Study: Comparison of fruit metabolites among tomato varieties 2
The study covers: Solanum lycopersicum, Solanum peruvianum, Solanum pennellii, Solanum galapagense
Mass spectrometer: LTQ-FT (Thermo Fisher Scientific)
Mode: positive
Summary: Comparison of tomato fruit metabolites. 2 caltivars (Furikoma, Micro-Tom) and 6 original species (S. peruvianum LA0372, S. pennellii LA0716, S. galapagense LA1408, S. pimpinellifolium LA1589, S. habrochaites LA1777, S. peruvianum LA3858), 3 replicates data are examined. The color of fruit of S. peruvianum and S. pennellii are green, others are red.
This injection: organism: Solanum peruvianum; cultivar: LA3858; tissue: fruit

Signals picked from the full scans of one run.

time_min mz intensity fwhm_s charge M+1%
5.41 309.004 3.9e4 10 - -
5.41 265.951 4.9e3 31 - -
5.44 236.184 3.6e4 33 - -
5.44 376.034 8.3e3 10 - -
5.47 376.038 5.2e4 11 - -
5.47 1124.692 2.4e4 186 - -
5.47 1103.719 1.3e4 23 - -
5.47 1361.269 1.2e4 28 - -
5.47 1123.640 5.4e3 29 - -
5.47 1101.436 4.6e3 16 - -
5.47 308.008 3.6e3 15 - -
5.49 810.445 1.9e4 26 - -
5.52 380.035 1.4e4 20 - -
5.55 265.955 4.5e4 11 - -
5.55 236.184 2.4e4 11 - -
5.58 609.241 7.9e3 33 - -
5.60 818.401 4.0e3 10 - -
5.63 269.949 1.6e4 59 - -
5.63 1080.899 7.5e3 11 - -
5.66 415.199 1.4e4 34 - -
5.69 1123.690 3.2e4 51 - -
5.69 1217.571 2.3e4 186 - -
5.69 1103.711 1.5e4 21 - -
5.69 312.998 1.3e4 13 - -
5.69 579.271 7.8e3 26 - -
5.69 310.997 5.4e3 53 - -
5.71 376.038 4.3e4 10 - -
5.71 570.310 6.5e3 8 - -
5.82 1139.663 1.5e4 31 1 77
5.82 553.587 6.4e3 26 - -
5.82 810.347 4.5e3 38 - -
5.82 1101.626 4.3e3 16 - -
5.85 1361.772 1.1e4 16 - -
5.85 1362.289 5.2e3 16 - -
5.90 236.184 3.2e4 8 - -
5.96 834.917 1.3e4 61 - -
5.96 818.903 6.2e3 15 - -
5.98 378.031 5.6e3 10 - -
6.01 610.262 1.0e4 15 - -
6.04 415.451 1.5e4 12 - -
6.04 307.990 4.5e3 10 - -
6.07 265.954 5.8e4 15 - -
6.07 313.993 9.6e3 12 - -
6.07 609.241 8.2e3 35 - -
6.07 625.280 7.3e3 30 - -
6.09 553.596 3.0e4 10 - -
6.09 821.914 1.1e4 15 - -
6.09 1361.258 9.5e3 10 - -
6.15 812.428 4.7e4 15 - -
6.15 609.310 9.8e3 122 - -
6.21 378.031 2.4e4 9 - -
6.21 249.205 2.3e4 7 - -
6.21 540.613 2.2e4 23 - -
6.24 667.230 4.6e4 12 - -
6.24 543.133 3.8e4 10 - -
6.24 204.087 3.5e4 7 - -
6.24 325.104 3.4e4 5 - -
6.24 385.171 2.2e4 10 - -
6.24 523.187 1.8e4 8 - -
6.24 810.467 6.4e3 15 - -
6.26 361.134 3.4e4 13 - -
6.26 342.140 1.7e4 10 - -
6.26 328.121 1.1e4 8 - -
6.29 324.207 1.2e4 17 - -
6.29 381.035 1.1e4 15 - -
6.32 204.087 4.0e4 11 - -
6.32 279.048 1.8e4 15 - -
6.32 380.108 1.6e4 11 - -
6.35 315.128 5.7e4 8 - -
6.35 385.092 1.3e4 10 - -
6.37 249.206 4.9e4 13 - -
6.37 191.103 3.9e4 8 - -
6.37 493.117 3.2e4 8 - -
6.37 495.113 2.6e4 10 - -
6.37 235.178 1.7e4 44 - -
6.40 446.186 4.5e4 7 - -
6.40 811.917 1.7e4 12 - -
6.43 379.038 3.9e4 22 - -
6.43 377.041 3.7e4 37 - -
6.43 441.100 2.7e4 18 - -
6.43 609.291 1.4e4 12 - -
6.43 191.101 1.2e4 10 - -
6.46 783.215 4.3e4 9 - -
6.46 204.087 4.3e4 5 - -
6.46 157.061 3.4e4 7 - -
6.46 1065.311 3.2e4 7 - -
6.46 294.264 2.8e4 9 - -
6.46 981.472 2.0e4 10 - -
6.46 702.247 1.3e4 15 - -
6.46 610.210 5.9e3 7 - -
6.49 269.087 5.8e4 9 - -
6.49 951.397 1.6e4 7 - -
6.49 1028.331 1.0e4 11 - -
6.52 490.176 4.1e4 7 - -
6.52 685.226 3.5e4 18 - -
6.52 1117.388 3.3e4 15 2 103
6.52 309.998 9.1e3 7 - -
6.55 289.092 4.1e4 7 - -
6.55 327.117 2.9e4 13 - -
6.55 649.206 2.6e4 7 - -
6.55 487.159 2.2e4 9 - -
6.55 207.159 1.6e4 33 - -
6.55 1009.346 1.4e4 9 - -
6.55 1198.872 1.1e4 13 - -
6.58 1198.413 6.5e4 15 2 96
6.58 667.229 6.0e4 15 1 36
6.58 204.087 5.9e4 16 - -
6.58 361.134 4.4e4 13 - -
6.58 1189.408 3.2e4 15 1 59
6.58 1108.382 2.7e4 18 2 67
6.58 195.088 1.9e4 14 - -
6.58 391.284 1.0e4 16 - -
6.61 379.038 2.8e4 7 - -
6.61 1288.944 2.0e4 15 - -
6.61 505.169 1.7e4 16 - -
6.61 307.102 1.7e4 13 - -
6.61 829.280 1.3e4 19 - -
6.61 667.217 9.2e3 9 - -
6.61 1189.912 9.2e3 9 2 208
6.64 269.087 4.0e4 9 - -
6.64 1369.973 3.5e4 13 2 175
6.64 685.253 1.9e4 18 - -
6.64 195.088 1.8e4 7 - -
6.64 1027.300 1.3e4 13 - -
6.67 222.097 4.5e4 9 - -
6.67 1027.858 2.5e4 13 - -
6.67 1369.410 1.6e4 13 - -
6.67 1103.703 1.2e4 19 - -
6.70 1044.381 4.2e4 11 1 54
6.70 818.276 1.2e4 11 - -
6.70 324.207 1.2e4 34 - -
6.73 783.216 2.5e4 12 - -
6.73 951.396 1.4e4 14 - -
6.76 593.192 5.9e4 9 - -
6.76 1019.294 4.5e4 7 - -
6.76 294.264 3.0e4 14 - -
6.76 476.161 2.7e4 16 - -
6.76 380.028 1.1e4 13 - -
6.79 168.066 6.9e3 23 - -
6.82 522.203 4.7e4 16 1 16
6.82 543.132 4.0e4 11 - -
6.82 242.087 3.3e4 7 - -
6.82 981.473 2.2e4 16 1 51
6.85 377.041 3.9e4 11 - -
6.85 1103.700 9.6e3 16 - -
6.87 325.113 5.7e4 11 - -
6.87 609.270 4.4e4 20 - -
6.87 225.060 2.6e4 20 - -
6.87 266.233 1.9e4 20 - -
6.87 207.050 1.2e4 13 - -
6.91 1101.662 6.0e3 14 - -
6.94 242.087 3.1e4 13 - -
6.94 425.176 3.1e4 8 - -
6.94 252.217 1.2e4 20 - -
6.94 235.183 1.1e4 11 - -
6.94 810.377 1.0e4 27 2 95
6.97 478.159 5.9e4 9 - -
6.97 263.016 4.2e4 20 - -
6.97 294.264 3.5e4 24 - -
6.97 469.353 1.3e4 20 - -
6.97 198.185 1.2e4 9 - -
6.97 309.998 1.2e4 16 - -
6.97 1118.720 9.0e3 13 - -
7.00 744.082 3.5e4 9 - -
7.00 177.069 2.8e4 8 - -
7.00 540.612 1.9e4 18 - -
7.00 609.291 1.8e4 29 - -
7.00 250.209 9.2e3 9 - -
7.03 811.917 2.2e4 19 - -
7.03 195.088 1.9e4 33 - -
7.03 610.273 1.8e4 27 - -
7.03 207.159 1.1e4 7 - -
7.03 610.211 9.4e3 15 - -
7.06 428.036 5.3e4 5 - -
7.06 818.913 9.3e3 16 - -
7.14 361.053 5.6e4 8 - -
7.14 339.092 5.3e4 5 - -
7.14 609.165 5.0e4 10 - -
7.14 218.066 4.4e4 8 - -
7.17 130.086 6.0e4 6 - -
7.25 810.873 9.1e3 10 - -
7.28 366.284 2.8e4 8 - -
7.33 630.179 1.6e4 13 - -
7.36 1101.692 5.3e4 360 - -
7.36 325.034 1.6e4 24 - -
7.36 198.185 1.5e4 8 - -
7.39 308.085 2.1e4 14 - -
7.39 1118.718 1.5e4 116 - -
7.39 207.159 1.4e4 58 - -
7.39 613.157 9.9e3 9 - -
7.41 308.094 2.7e4 9 - -
7.41 195.087 2.1e4 14 - -
7.41 376.028 1.1e4 26 - -
7.44 650.205 2.0e4 14 - -
7.46 198.185 1.1e4 8 - -
7.46 332.045 7.0e3 24 - -
7.49 252.217 1.5e4 14 - -
7.49 810.875 1.2e4 37 - -
7.52 611.286 2.5e4 332 - -
7.52 360.149 2.2e4 37 - -
